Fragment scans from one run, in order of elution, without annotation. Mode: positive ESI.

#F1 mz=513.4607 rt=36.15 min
402.3084:35 428.1345:9 429.1907:9 453.4531:19 455.2508:29 458.3189:100 469.6715:12 495.3218:98 496.4986:76 505.0383:26

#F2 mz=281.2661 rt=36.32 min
149.0864:8 163.0943:9 177.1480:6 184.0549:6 245.3044:8 246.1917:7 247.1954:69 263.1866:20 264.2724:12 265.2109:100

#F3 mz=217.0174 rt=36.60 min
111.0209:7 115.1121:10 121.1135:5 155.0471:32 157.0354:100 157.9843:14 173.0535:40 175.1836:9 176.0270:13 199.0711:53

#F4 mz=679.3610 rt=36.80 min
536.5601:22 591.6125:17 619.7498:32 621.6582:19 629.6469:23 635.6607:19 654.1514:17 660.8348:19 661.7430:100 662.6301:74

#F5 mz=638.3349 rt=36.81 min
169.8854:5 177.1199:5 219.1276:4 274.2256:5 393.0804:7 394.0821:5 526.1823:31 539.6111:4 581.2396:12 582.2452:100

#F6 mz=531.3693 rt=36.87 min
458.4637:15 471.4780:12 473.4121:15 487.2832:18 488.4471:40 495.2516:14 496.4675:15 512.5281:20 513.5516:100 514.5890:10

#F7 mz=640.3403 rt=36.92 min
582.5129:5 584.3032:11 622.6074:14 623.3787:100

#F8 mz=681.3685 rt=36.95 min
184.0628:17 262.3069:15 500.5399:18 583.6071:22 595.8702:14 621.3970:100 622.5349:79 663.0323:16 663.7110:30 664.4550:16

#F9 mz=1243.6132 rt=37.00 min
510.2980:4 621.3796:56 622.3457:100 623.3240:58

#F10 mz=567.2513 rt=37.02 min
271.2315:4 272.2372:7 335.2366:5 336.2252:8 337.2355:7 454.1952:5 455.1899:5 509.3196:9 510.3002:61 511.2841:100

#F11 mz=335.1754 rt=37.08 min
213.1375:5 215.1415:5 223.0646:21 243.1630:40 271.2157:27 277.1666:12 279.1304:100 281.1699:7 283.2352:3 317.3777:3

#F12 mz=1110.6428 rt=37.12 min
405.4010:20 490.3987:100 643.6458:23 827.5980:21 965.7767:25 1047.0654:27 1051.6761:30 1079.4744:22 1093.0215:34 1093.7582:69

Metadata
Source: Homo sapiens
Instrument: LTQ Orbitrap Velos
Run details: material: Calu-3 2B4 cells; method: lipidomics, positive mode; treatment: MERS-CoV delta35 mutant infection; time: 7 hours
Dataset: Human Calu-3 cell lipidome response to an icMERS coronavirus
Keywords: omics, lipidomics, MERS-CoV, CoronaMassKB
